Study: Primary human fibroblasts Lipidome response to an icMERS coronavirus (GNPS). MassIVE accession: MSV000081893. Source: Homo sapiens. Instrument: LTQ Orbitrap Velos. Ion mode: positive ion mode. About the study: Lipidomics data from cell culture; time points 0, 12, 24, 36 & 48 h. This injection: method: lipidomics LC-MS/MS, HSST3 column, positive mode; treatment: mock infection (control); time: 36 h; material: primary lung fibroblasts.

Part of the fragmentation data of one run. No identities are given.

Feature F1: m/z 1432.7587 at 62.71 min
mass_to_charge: [802.794, 821.797, 832.557, 1211.313, 1260.093, 1302.922, 1305.282, 1358.889, 1376.544, 1381.262, 1388.620, 1389.791, 1401.408, 1415.785]
intensity: [57, 82, 100, 44, 60, 45, 45, 65, 41, 57, 39, 79, 43, 64]

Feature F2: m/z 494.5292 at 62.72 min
mass_to_charge: [95.086, 109.101, 123.117, 228.232, 242.247, 256.263, 270.279, 270.315, 284.295, 294.315, 296.332, 340.357, 439.202, 476.522]
intensity: [9, 12, 9, 61, 42, 100, 27, 10, 69, 11, 11, 10, 12, 17]

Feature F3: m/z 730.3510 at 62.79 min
mass_to_charge: [184.028, 339.311, 353.401, 392.321, 393.233, 612.729, 711.815, 712.693, 713.523]
intensity: [2, 20, 2, 100, 2, 3, 6, 18, 3]

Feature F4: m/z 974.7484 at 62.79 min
mass_to_charge: [131.997, 184.073, 224.979, 252.269, 264.268, 264.985, 265.990, 266.989, 282.277, 309.274, 319.149, 464.652, 632.636, 825.495]
intensity: [6, 42, 10, 13, 100, 7, 10, 77, 16, 9, 6, 6, 8, 6]

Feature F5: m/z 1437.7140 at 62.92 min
mass_to_charge: [706.683, 773.648, 790.747, 887.909, 1063.069, 1136.250, 1154.235, 1186.002, 1276.320, 1361.128, 1376.480, 1402.147, 1419.427, 1420.342]
intensity: [56, 32, 31, 46, 31, 82, 49, 40, 31, 40, 31, 34, 100, 81]

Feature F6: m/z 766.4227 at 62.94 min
mass_to_charge: [184.129, 264.289, 378.390, 586.721, 588.687, 604.719, 625.627, 641.715, 642.700, 707.626, 723.720, 747.905, 748.776, 749.698]
intensity: [8, 44, 5, 100, 13, 25, 59, 5, 5, 10, 8, 5, 14, 12]

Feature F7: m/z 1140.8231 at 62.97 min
mass_to_charge: [434.416, 508.312, 513.288, 564.332, 654.501, 659.806, 841.080, 878.115, 1067.034, 1081.172, 1084.772, 1108.984, 1123.049, 1123.901]
intensity: [15, 16, 14, 53, 15, 15, 16, 21, 14, 23, 15, 51, 100, 20]

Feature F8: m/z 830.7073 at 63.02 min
mass_to_charge: [125.000, 164.008, 184.073, 185.076, 186.077]
intensity: [3, 2, 100, 21, 10]

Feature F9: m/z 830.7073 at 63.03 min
mass_to_charge: [184.061, 185.032, 446.488, 645.708, 650.733, 668.762, 689.866, 771.073, 771.707, 787.709, 812.808, 813.902]
intensity: [10, 3, 3, 4, 2, 100, 4, 3, 8, 8, 16, 2]

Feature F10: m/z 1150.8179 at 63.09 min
mass_to_charge: [514.455, 540.503, 543.505, 548.319, 589.628, 764.703, 850.337, 867.049, 1011.979, 1039.124, 1089.258, 1119.274, 1133.094, 1134.284]
intensity: [15, 12, 12, 29, 22, 18, 14, 14, 12, 21, 13, 30, 100, 19]

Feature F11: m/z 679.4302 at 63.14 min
mass_to_charge: [567.358, 623.391, 660.792, 661.717, 662.627]
intensity: [27, 100, 12, 12, 2]

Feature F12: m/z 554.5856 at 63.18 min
mass_to_charge: [173.063, 201.093, 255.268, 309.319, 478.661, 498.527, 499.475, 501.681, 508.681, 518.711, 519.626, 535.729, 536.699, 537.642]
intensity: [7, 32, 10, 4, 3, 3, 10, 9, 3, 5, 29, 18, 38, 100]

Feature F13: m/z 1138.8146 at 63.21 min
mass_to_charge: [486.223, 532.409, 554.455, 576.455, 925.331, 1027.184, 1037.140, 1041.019, 1079.097, 1102.998, 1107.162, 1116.664, 1121.169, 1121.925]
intensity: [10, 15, 10, 13, 10, 18, 12, 11, 15, 12, 11, 12, 100, 16]

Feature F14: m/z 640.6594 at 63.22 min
mass_to_charge: [296.345, 299.341, 440.541, 454.553, 492.667, 496.607, 510.620, 524.640, 538.670, 552.644, 566.702, 604.725, 622.726, 623.668]
intensity: [13, 3, 3, 8, 2, 9, 8, 9, 8, 5, 2, 6, 100, 2]

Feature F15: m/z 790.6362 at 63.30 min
mass_to_charge: [184.063, 185.044, 605.627, 606.386, 649.668, 666.753, 771.780, 772.809]
intensity: [100, 12, 76, 3, 3, 3, 4, 5]

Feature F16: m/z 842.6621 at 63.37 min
mass_to_charge: [184.025, 185.084, 578.504, 657.720, 782.800, 783.660, 784.729, 799.650, 824.053, 824.908]
intensity: [100, 2, 2, 13, 4, 9, 3, 3, 3, 11]

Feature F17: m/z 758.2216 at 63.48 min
mass_to_charge: [149.045, 167.055, 184.073, 221.084, 225.043, 239.095, 281.051, 299.062, 341.018, 344.976, 355.070, 359.028, 415.036, 429.089]
intensity: [60, 18, 80, 37, 32, 23, 59, 100, 37, 19, 42, 72, 54, 17]

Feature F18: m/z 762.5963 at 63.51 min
mass_to_charge: [184.061, 281.059, 282.070, 283.058, 284.089, 431.162, 432.145, 433.139, 504.270, 505.206, 506.189, 507.176, 577.625, 745.066]
intensity: [100, 26, 21, 37, 12, 24, 15, 15, 11, 40, 27, 40, 24, 11]

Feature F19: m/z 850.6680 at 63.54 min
mass_to_charge: [184.091, 185.064, 538.527, 551.638, 666.840, 667.793, 709.751, 763.541, 790.749, 791.761, 792.730, 832.952]
intensity: [100, 2, 2, 2, 3, 7, 80, 3, 55, 98, 3, 6]

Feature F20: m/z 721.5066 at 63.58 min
mass_to_charge: [184.066, 184.985, 579.799, 580.715, 660.745, 661.749, 663.862, 665.714, 685.841, 686.815, 689.806, 702.863, 703.812, 704.835]
intensity: [100, 11, 5, 9, 5, 6, 5, 4, 6, 7, 3, 26, 33, 11]

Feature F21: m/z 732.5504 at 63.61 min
mass_to_charge: [184.085, 313.339, 341.338, 364.330, 392.364, 393.368, 394.325, 420.402, 591.650, 675.689, 676.639, 713.809, 714.756, 715.792]
intensity: [100, 8, 12, 12, 65, 21, 7, 53, 43, 14, 10, 22, 37, 7]

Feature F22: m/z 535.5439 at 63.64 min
mass_to_charge: [268.310, 269.261, 284.296, 367.392, 409.465, 451.505, 479.511, 485.588, 499.576, 503.567, 507.714, 516.696, 517.631, 518.602]
intensity: [4, 4, 6, 3, 4, 4, 5, 6, 14, 8, 4, 10, 100, 5]

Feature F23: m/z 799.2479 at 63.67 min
mass_to_charge: [184.087, 185.026, 421.235, 659.686, 687.715, 708.606, 711.786, 740.808, 741.659, 742.907, 757.706, 768.913, 781.973, 782.896]
intensity: [38, 5, 4, 100, 3, 3, 3, 12, 12, 6, 6, 3, 14, 11]

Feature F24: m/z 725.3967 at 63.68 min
mass_to_charge: [333.372, 340.088, 350.432, 351.384, 361.345, 364.321, 365.316, 594.734, 608.863, 666.600, 669.625, 706.791, 707.776, 708.446]
intensity: [25, 23, 3, 100, 4, 12, 5, 5, 5, 7, 12, 21, 31, 50]

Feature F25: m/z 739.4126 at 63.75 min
mass_to_charge: [339.984, 347.337, 365.345, 366.066, 370.429, 371.338, 378.298, 608.776, 622.771, 683.648, 721.099, 722.271]
intensity: [19, 30, 100, 4, 69, 2, 2, 20, 4, 6, 12, 67]

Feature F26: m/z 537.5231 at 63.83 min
mass_to_charge: [155.076, 169.183, 263.299, 268.238, 281.199, 282.196, 297.371, 299.308, 501.522, 504.154, 508.721, 509.663, 518.621, 519.990]
intensity: [4, 3, 6, 5, 34, 21, 6, 5, 5, 25, 4, 5, 16, 100]

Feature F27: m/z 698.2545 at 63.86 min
mass_to_charge: [149.045, 167.055, 207.032, 221.084, 225.043, 239.095, 281.051, 295.103, 299.062, 311.295, 312.298, 313.114, 355.070, 369.122]
intensity: [65, 18, 7, 100, 88, 68, 32, 45, 54, 5, 4, 9, 12, 20]

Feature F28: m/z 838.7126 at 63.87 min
mass_to_charge: [125.000, 146.982, 184.073, 185.077, 633.579, 655.550, 655.627, 773.539, 779.622]
intensity: [3, 12, 100, 3, 3, 4, 10, 3, 5]

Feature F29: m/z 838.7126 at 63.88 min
mass_to_charge: [184.037, 468.661, 653.666, 655.237, 655.852, 658.799, 697.729, 761.650, 778.751, 779.712, 780.681, 791.677, 820.825, 821.809]
intensity: [15, 6, 52, 3, 8, 5, 12, 7, 6, 100, 3, 15, 28, 4]

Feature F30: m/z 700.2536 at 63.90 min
mass_to_charge: [149.045, 167.055, 221.084, 222.085, 223.080, 225.043, 226.043, 227.039, 239.094, 241.091, 281.051, 295.103, 299.061, 301.058]
intensity: [88, 26, 100, 24, 31, 96, 27, 32, 63, 20, 27, 28, 46, 26]

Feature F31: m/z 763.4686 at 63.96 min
mass_to_charge: [95.086, 146.982, 149.045, 184.073, 185.076, 186.078, 241.090, 283.048, 301.059, 302.059, 303.059, 361.026, 419.030, 640.599]
intensity: [2, 4, 3, 100, 20, 9, 2, 4, 6, 3, 2, 2, 2, 22]

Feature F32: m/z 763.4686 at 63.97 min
mass_to_charge: [184.071, 185.013, 186.018, 283.085, 322.070, 323.068, 433.272, 507.208, 509.229, 623.701, 640.720, 745.795, 746.763, 747.576]
intensity: [100, 27, 7, 6, 29, 8, 6, 8, 6, 15, 39, 13, 46, 55]

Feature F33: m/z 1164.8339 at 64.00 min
mass_to_charge: [530.645, 538.617, 552.855, 576.515, 582.549, 776.769, 854.829, 899.130, 1002.962, 1033.078, 1105.031, 1133.128, 1147.214, 1148.343]
intensity: [23, 28, 24, 28, 28, 29, 23, 24, 22, 29, 40, 50, 100, 49]

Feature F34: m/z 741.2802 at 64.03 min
mass_to_charge: [322.354, 600.618, 608.912, 609.806, 610.787, 624.807, 678.916, 681.817, 682.756, 685.751, 705.750, 722.879, 723.828, 724.819]
intensity: [10, 12, 12, 45, 13, 10, 12, 12, 16, 11, 17, 53, 100, 11]

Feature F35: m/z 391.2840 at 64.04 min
mass_to_charge: [71.097, 113.081, 148.969, 166.995, 261.098, 279.124, 373.346]
intensity: [7, 26, 73, 19, 16, 100, 7]

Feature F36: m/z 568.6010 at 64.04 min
mass_to_charge: [239.237, 240.240, 267.268, 268.271, 269.275, 296.331, 298.311, 300.326, 301.329, 312.326, 549.576, 550.591, 568.601]
intensity: [1, 1, 14, 18, 5, 6, 1, 4, 1, 1, 1, 2, 100]

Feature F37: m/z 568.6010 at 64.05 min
mass_to_charge: [239.302, 267.324, 268.312, 269.296, 295.348, 296.344, 300.372, 301.367, 302.341, 532.690, 549.706, 550.722, 551.681]
intensity: [3, 92, 100, 14, 3, 10, 23, 19, 3, 5, 13, 21, 3]

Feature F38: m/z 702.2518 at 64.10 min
mass_to_charge: [221.089, 222.066, 223.070, 295.095, 296.118, 297.121, 364.330, 369.215, 370.186, 371.148, 372.136, 373.130, 683.794, 685.072]
intensity: [23, 17, 30, 20, 16, 33, 20, 13, 15, 42, 18, 21, 34, 100]

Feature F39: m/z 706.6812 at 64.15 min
mass_to_charge: [184.040, 521.774, 565.622, 579.461, 580.474, 630.755, 646.733, 648.107, 648.735, 649.735, 671.803, 687.771, 688.775, 689.718]
intensity: [100, 12, 20, 38, 26, 54, 9, 11, 90, 7, 14, 34, 70, 49]

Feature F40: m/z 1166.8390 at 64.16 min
mass_to_charge: [400.732, 535.328, 540.614, 556.398, 583.606, 591.443, 778.743, 806.825, 1066.105, 1107.251, 1123.049, 1131.171, 1148.434, 1149.213]
intensity: [21, 15, 14, 17, 21, 13, 14, 12, 13, 17, 13, 16, 23, 100]

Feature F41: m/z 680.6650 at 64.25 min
mass_to_charge: [381.263, 383.450, 407.425, 409.436, 575.689, 593.776, 604.671, 622.657, 624.611, 644.862, 645.739, 661.793, 662.732, 663.686]
intensity: [6, 23, 14, 6, 25, 22, 27, 56, 21, 6, 10, 12, 100, 50]

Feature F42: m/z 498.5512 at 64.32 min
mass_to_charge: [479.787, 480.655]
intensity: [100, 5]

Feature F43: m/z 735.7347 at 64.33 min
mass_to_charge: [184.063, 185.089, 550.681, 593.732, 594.704, 630.758, 648.764, 675.722, 677.904, 679.710, 700.810, 716.865, 717.829, 718.762]
intensity: [100, 17, 8, 5, 43, 7, 14, 6, 8, 6, 7, 22, 36, 12]

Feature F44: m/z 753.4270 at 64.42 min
mass_to_charge: [339.992, 361.361, 379.352, 392.318, 393.324, 622.786, 641.602, 697.604, 735.088, 736.276]
intensity: [19, 34, 100, 9, 7, 4, 3, 37, 8, 54]

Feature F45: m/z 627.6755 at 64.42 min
mass_to_charge: [132.138, 496.544, 627.679]
intensity: [20, 100, 4]

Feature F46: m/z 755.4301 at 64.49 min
mass_to_charge: [340.118, 341.052, 342.045, 361.394, 379.411, 380.412, 381.453, 614.754, 624.813, 698.746, 699.682, 736.890, 738.027, 738.632]
intensity: [11, 7, 25, 35, 100, 61, 83, 6, 16, 14, 11, 15, 60, 79]

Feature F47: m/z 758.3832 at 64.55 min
mass_to_charge: [149.045, 184.073, 221.084, 225.042, 281.051, 299.061, 339.289, 341.017, 355.069, 359.028, 367.321, 415.036, 429.088, 758.382]
intensity: [7, 100, 5, 4, 9, 15, 9, 5, 7, 9, 3, 9, 5, 37]

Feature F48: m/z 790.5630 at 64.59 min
mass_to_charge: [184.038, 184.976, 186.075, 605.628, 649.746, 771.853, 772.898]
intensity: [100, 16, 3, 48, 5, 6, 7]

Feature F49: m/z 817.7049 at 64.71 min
mass_to_charge: [184.063, 185.053, 186.057, 799.237, 799.855]
intensity: [100, 26, 10, 3, 34]

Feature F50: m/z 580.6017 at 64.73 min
mass_to_charge: [167.122, 312.340, 313.349, 314.335, 506.741, 522.706, 527.656, 534.752, 544.656, 545.659, 546.637, 561.665, 562.715, 563.674]
intensity: [5, 4, 10, 4, 5, 4, 12, 4, 4, 100, 4, 6, 29, 40]

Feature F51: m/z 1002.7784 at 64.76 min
mass_to_charge: [603.570, 629.617, 643.121, 660.870, 664.791, 762.418, 822.893, 928.788, 941.122, 943.947, 956.998, 971.074, 984.955, 986.021]
intensity: [6, 8, 4, 36, 4, 4, 4, 4, 4, 4, 5, 6, 100, 8]

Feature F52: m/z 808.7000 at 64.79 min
mass_to_charge: [184.073, 252.269, 264.269, 265.272, 266.284, 278.284, 279.288, 282.279, 292.300, 296.295, 616.639, 628.639, 630.655, 646.649]
intensity: [32, 12, 100, 9, 10, 87, 8, 11, 3, 10, 3, 5, 9, 5]

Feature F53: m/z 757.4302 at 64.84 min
mass_to_charge: [184.065, 363.435, 625.781, 626.788, 640.801, 697.728, 698.648, 699.817, 713.838, 721.910, 725.914, 738.767, 739.816, 740.534]
intensity: [14, 13, 13, 7, 47, 22, 10, 11, 5, 5, 7, 36, 100, 33]

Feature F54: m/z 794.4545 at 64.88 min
mass_to_charge: [184.073, 252.268, 264.268, 282.279, 368.388, 614.622, 616.638, 632.632]
intensity: [33, 12, 100, 11, 2, 2, 4, 3]

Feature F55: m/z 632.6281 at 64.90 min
mass_to_charge: [262.307, 263.304, 264.311, 265.283, 280.321, 281.305, 282.312, 366.441, 601.812, 602.774, 613.015, 613.824, 614.773, 615.766]
intensity: [30, 32, 17, 4, 4, 4, 2, 4, 6, 13, 3, 41, 100, 3]

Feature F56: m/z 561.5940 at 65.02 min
mass_to_charge: [165.188, 351.374, 393.427, 421.492, 435.481, 449.531, 477.523, 503.573, 505.577, 519.581, 525.611, 542.716, 543.630, 544.632]
intensity: [6, 5, 6, 5, 5, 5, 7, 11, 6, 8, 8, 12, 100, 7]

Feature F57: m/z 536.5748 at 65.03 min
mass_to_charge: [281.070, 284.339, 478.656, 501.660, 503.202, 517.774, 519.121, 519.769]
intensity: [16, 2, 2, 4, 31, 6, 100, 9]

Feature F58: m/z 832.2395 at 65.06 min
mass_to_charge: [149.045, 167.055, 184.073, 221.084, 225.043, 239.095, 281.051, 285.009, 299.062, 341.018, 344.976, 355.070, 359.028, 415.036]
intensity: [38, 11, 29, 43, 22, 27, 31, 30, 55, 16, 11, 100, 29, 24]

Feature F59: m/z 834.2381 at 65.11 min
mass_to_charge: [149.045, 221.084, 225.042, 239.094, 281.051, 285.009, 299.061, 300.061, 301.058, 355.069, 356.070, 357.067, 359.028, 417.034]
intensity: [54, 49, 25, 32, 31, 27, 54, 19, 23, 100, 48, 64, 28, 21]

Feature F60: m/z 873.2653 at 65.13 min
mass_to_charge: [106.891, 146.982, 184.073, 185.078, 242.956, 297.976, 435.784, 443.026, 517.708, 549.535, 557.231, 761.525, 813.578, 817.539]
intensity: [3, 9, 100, 5, 2, 3, 3, 3, 3, 3, 3, 4, 5, 3]

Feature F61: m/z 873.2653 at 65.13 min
mass_to_charge: [184.082, 599.644, 687.883, 688.786, 761.824, 785.942, 813.154, 813.803, 814.786, 815.841, 817.764, 837.966, 854.969, 855.972]
intensity: [25, 21, 37, 10, 8, 13, 40, 100, 49, 11, 11, 13, 82, 47]

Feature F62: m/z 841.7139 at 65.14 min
mass_to_charge: [183.995, 184.893, 656.746, 700.739, 780.831, 781.765, 782.809, 783.800, 798.545, 823.819, 824.934]
intensity: [100, 3, 6, 2, 3, 19, 20, 2, 2, 53, 2]

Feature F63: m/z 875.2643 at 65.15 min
mass_to_charge: [184.112, 550.529, 601.690, 689.772, 690.818, 733.692, 734.806, 815.692, 816.769, 818.663, 831.833, 832.735, 856.987, 857.969]
intensity: [33, 13, 8, 44, 12, 81, 60, 91, 44, 8, 100, 80, 47, 57]

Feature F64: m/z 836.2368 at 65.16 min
mass_to_charge: [281.080, 282.074, 283.069, 355.120, 356.137, 357.098, 358.086, 359.104, 431.132, 505.200, 507.163, 776.713, 777.728, 819.101]
intensity: [16, 13, 21, 47, 50, 100, 42, 30, 13, 16, 13, 35, 16, 15]

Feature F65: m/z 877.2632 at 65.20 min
mass_to_charge: [184.074, 185.050, 694.768, 735.761, 736.763, 817.844, 818.880, 827.849, 833.812, 834.772, 839.049, 841.796, 859.007, 859.970]
intensity: [100, 11, 12, 85, 56, 25, 19, 6, 21, 17, 6, 6, 30, 30]

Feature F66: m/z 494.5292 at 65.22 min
mass_to_charge: [439.298, 476.557, 477.665]
intensity: [48, 100, 29]

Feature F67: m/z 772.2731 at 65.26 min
mass_to_charge: [149.045, 167.055, 184.073, 207.032, 221.084, 225.043, 227.022, 239.095, 281.051, 295.103, 299.062, 313.114, 355.070, 369.122]
intensity: [60, 18, 60, 6, 100, 85, 4, 65, 29, 30, 50, 5, 13, 12]

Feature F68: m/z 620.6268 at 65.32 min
mass_to_charge: [250.307, 251.292, 252.273, 264.306, 265.306, 266.318, 323.390, 589.846, 590.758, 592.789, 600.901, 601.927, 602.765, 603.704]
intensity: [10, 13, 5, 9, 16, 8, 2, 2, 12, 7, 2, 16, 100, 3]

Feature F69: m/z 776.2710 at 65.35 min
mass_to_charge: [184.008, 221.036, 222.050, 223.060, 295.062, 296.088, 297.092, 369.105, 370.152, 371.138, 372.105, 373.114, 392.304, 759.130]
intensity: [64, 49, 28, 44, 35, 29, 51, 23, 34, 65, 27, 26, 27, 100]

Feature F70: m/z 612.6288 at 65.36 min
mass_to_charge: [191.085, 262.220, 264.273, 283.185, 355.081, 356.094, 357.074, 529.731, 547.654, 559.555, 579.112, 593.738, 594.637, 595.497]
intensity: [10, 32, 18, 8, 50, 47, 100, 7, 12, 10, 8, 8, 47, 20]

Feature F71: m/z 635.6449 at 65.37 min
mass_to_charge: [245.113, 301.211, 313.252, 369.346, 429.496, 523.568, 575.557, 576.632, 579.676, 599.670, 603.791, 607.875, 617.641, 618.710]
intensity: [14, 9, 10, 8, 25, 4, 10, 7, 29, 10, 6, 4, 100, 46]

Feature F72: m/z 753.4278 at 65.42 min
mass_to_charge: [340.014, 361.393, 362.368, 378.814, 379.435, 392.347, 393.343, 612.619, 622.754, 694.771, 696.657, 697.657, 734.950, 736.256]
intensity: [19, 40, 2, 4, 100, 11, 10, 2, 6, 2, 11, 12, 9, 57]

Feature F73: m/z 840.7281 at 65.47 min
mass_to_charge: [146.982, 184.073, 185.076, 207.996, 656.621, 657.632, 775.551, 780.623, 781.624]
intensity: [11, 100, 6, 2, 5, 33, 3, 2, 25]

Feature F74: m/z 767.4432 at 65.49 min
mass_to_charge: [340.035, 375.431, 392.704, 393.446, 626.655, 636.899, 650.816, 693.660, 707.740, 710.692, 711.699, 748.919, 749.795, 750.553]
intensity: [19, 38, 6, 100, 20, 5, 8, 4, 5, 8, 32, 10, 47, 42]

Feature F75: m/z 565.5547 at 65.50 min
mass_to_charge: [169.114, 253.254, 281.339, 291.327, 297.293, 299.337, 309.374, 310.368, 507.681, 536.702, 537.691, 546.706, 547.675, 548.587]
intensity: [13, 25, 49, 20, 20, 17, 100, 12, 12, 64, 57, 42, 85, 16]

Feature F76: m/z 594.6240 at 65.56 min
mass_to_charge: [95.086, 239.237, 254.283, 267.268, 272.295, 295.300, 300.326, 310.309, 311.314, 323.331, 327.337, 328.364, 536.576, 576.607]
intensity: [4, 39, 3, 92, 4, 100, 5, 10, 9, 48, 5, 4, 15, 27]

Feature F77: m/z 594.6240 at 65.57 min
mass_to_charge: [239.264, 267.298, 295.344, 300.357, 309.375, 310.382, 311.349, 327.399, 481.668, 536.703, 559.691, 575.859, 576.742, 577.697]
intensity: [20, 76, 100, 16, 18, 18, 5, 7, 4, 73, 8, 7, 97, 57]

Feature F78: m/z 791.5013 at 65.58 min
mass_to_charge: [184.090, 185.039, 321.987, 417.500, 435.536, 605.685, 606.654, 607.341, 650.722, 772.806, 773.981, 774.656]
intensity: [17, 3, 14, 36, 80, 12, 100, 3, 3, 7, 16, 14]

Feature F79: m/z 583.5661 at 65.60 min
mass_to_charge: [191.232, 229.128, 300.359, 313.323, 519.663, 525.578, 527.614, 537.671, 547.738, 548.711, 564.709, 565.675, 566.659, 567.475]
intensity: [6, 9, 9, 10, 5, 4, 19, 4, 4, 10, 18, 100, 25, 5]

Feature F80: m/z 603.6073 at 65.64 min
mass_to_charge: [95.086, 97.101, 109.101, 111.117, 113.060, 121.101, 123.117, 125.132, 135.117, 137.132, 149.132, 165.164, 183.138, 603.601]
intensity: [77, 55, 100, 42, 21, 26, 86, 18, 20, 66, 17, 25, 20, 90]

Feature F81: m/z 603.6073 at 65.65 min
mass_to_charge: [365.428, 379.442, 393.445, 421.490, 435.461, 449.513, 463.560, 477.565, 505.553, 519.612, 533.600, 547.654, 567.727, 585.748]
intensity: [8, 7, 10, 11, 10, 12, 13, 12, 10, 12, 8, 7, 10, 100]

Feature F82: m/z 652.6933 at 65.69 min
mass_to_charge: [589.814, 606.820, 616.862, 633.869, 634.867, 635.809]
intensity: [5, 4, 7, 10, 100, 12]

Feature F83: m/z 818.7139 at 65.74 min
mass_to_charge: [184.049, 184.993, 186.034, 311.342, 633.676, 677.767, 800.168, 800.865, 801.848]
intensity: [100, 20, 7, 5, 4, 13, 4, 30, 3]

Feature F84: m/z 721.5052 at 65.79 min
mass_to_charge: [184.062, 580.552, 593.342, 594.569, 595.603, 661.746, 662.800, 663.687, 665.740, 685.884, 686.877, 702.835, 703.847, 704.903]
intensity: [58, 22, 9, 32, 9, 12, 11, 16, 12, 10, 9, 96, 100, 21]

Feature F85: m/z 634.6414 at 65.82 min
mass_to_charge: [264.285, 265.268, 266.280, 282.281, 283.278, 368.440, 369.429, 603.786, 604.752, 614.794, 615.774, 616.722, 617.641]
intensity: [31, 39, 13, 4, 5, 2, 4, 4, 14, 2, 24, 100, 2]

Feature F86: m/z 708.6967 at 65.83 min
mass_to_charge: [409.490, 411.435, 603.746, 621.785, 632.780, 645.827, 650.775, 651.684, 652.623, 663.558, 673.888, 689.788, 690.829, 691.772]
intensity: [39, 16, 21, 21, 38, 10, 100, 36, 46, 20, 23, 21, 79, 86]

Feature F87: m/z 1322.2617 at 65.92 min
mass_to_charge: [617.114, 632.750, 667.666, 670.940, 671.734, 672.716, 673.709, 695.947, 962.551, 1118.938, 1120.107, 1150.196, 1262.213, 1304.295]
intensity: [4, 4, 4, 4, 4, 100, 4, 8, 3, 8, 4, 5, 5, 19]

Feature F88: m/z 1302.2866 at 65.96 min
mass_to_charge: [639.529, 675.677, 693.618, 694.682, 699.697, 725.683, 868.368, 1074.159, 1228.076, 1242.221, 1242.946, 1270.324, 1284.403, 1285.210]
intensity: [17, 26, 40, 24, 22, 42, 18, 18, 38, 22, 16, 19, 100, 47]

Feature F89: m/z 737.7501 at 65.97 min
mass_to_charge: [184.090, 413.292, 453.512, 625.708, 639.685, 661.806, 677.816, 679.716, 681.675, 701.865, 702.720, 709.860, 719.767, 720.728]
intensity: [5, 13, 4, 5, 6, 6, 7, 30, 76, 5, 39, 5, 100, 36]

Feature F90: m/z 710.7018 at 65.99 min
mass_to_charge: [95.086, 97.101, 123.117, 204.101, 232.096, 352.390, 496.466, 598.447, 652.658, 653.501, 654.508, 692.686]
intensity: [2, 2, 3, 3, 3, 3, 2, 12, 17, 10, 100, 4]

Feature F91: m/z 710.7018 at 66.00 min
mass_to_charge: [467.536, 633.836, 634.838, 647.769, 650.761, 652.753, 653.642, 654.628, 655.637, 674.930, 675.833, 691.844, 692.787, 693.748]
intensity: [3, 3, 2, 4, 2, 31, 25, 100, 10, 4, 4, 6, 31, 14]
